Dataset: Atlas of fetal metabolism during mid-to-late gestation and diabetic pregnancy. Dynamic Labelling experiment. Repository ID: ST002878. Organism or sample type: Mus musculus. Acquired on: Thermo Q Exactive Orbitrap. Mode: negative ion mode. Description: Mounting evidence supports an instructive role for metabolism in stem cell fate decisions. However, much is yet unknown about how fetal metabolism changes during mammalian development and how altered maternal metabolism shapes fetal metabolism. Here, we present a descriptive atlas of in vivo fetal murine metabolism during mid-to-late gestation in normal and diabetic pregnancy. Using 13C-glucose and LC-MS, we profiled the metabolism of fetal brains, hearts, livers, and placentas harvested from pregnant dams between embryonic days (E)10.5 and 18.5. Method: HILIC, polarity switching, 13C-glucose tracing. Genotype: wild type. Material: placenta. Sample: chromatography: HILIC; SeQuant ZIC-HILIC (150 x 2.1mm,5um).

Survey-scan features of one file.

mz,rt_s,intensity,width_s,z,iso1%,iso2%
239.1286,16,6.4e3,23,-,-,-
147.0663,19,8.7e3,33,-,-,-
149.0455,23,6.0e3,16,-,-,-
417.1787,26,2.4e4,53,-,-,-
288.9082,29,7.8e3,33,-,-,-
514.0140,32,9.8e3,66,-,-,-
394.1526,32,8.0e3,79,-,-,-
208.0416,32,8.0e3,59,-,-,-
233.9232,36,8.0e3,23,-,-,-
235.1806,36,7.6e3,30,-,-,-
209.9330,36,6.5e3,23,-,-,-
424.8679,46,7.8e3,36,-,-,-
217.0419,46,7.1e3,30,-,-,-
180.1016,49,9.0e3,63,-,-,-
281.2672,49,6.8e3,39,-,-,-
175.0605,49,6.5e3,33,-,-,-
336.9844,52,7.2e3,50,-,-,-
214.0702,52,6.7e3,26,-,-,-
625.0999,56,8.2e3,60,-,-,-
105.9345,56,7.3e3,26,-,-,-
282.0975,56,6.8e3,26,-,-,-
275.0915,59,8.9e3,53,-,-,-
211.0601,59,8.7e3,36,-,-,-
531.9816,59,7.5e3,76,-,-,-
398.0199,59,7.3e3,23,-,-,-
95.9843,59,7.1e3,23,-,-,-
401.8893,59,7.1e3,36,-,-,-
338.8941,59,7.0e3,40,-,-,-
167.0699,59,6.3e3,29,-,-,-
361.1848,62,7.8e3,59,-,-,-
316.1391,62,7.6e3,40,-,-,-
168.0651,62,7.0e3,43,-,-,-
167.0525,65,3.0e4,63,-,-,-
398.8718,65,8.5e3,49,-,-,-
282.8993,65,8.5e3,49,-,-,-
164.0341,65,7.8e3,36,-,-,-
100.0390,65,7.0e3,16,-,-,-
492.9899,69,9.7e3,49,-,-,-
321.8942,69,9.2e3,40,-,-,-
297.0461,69,8.2e3,23,-,-,-
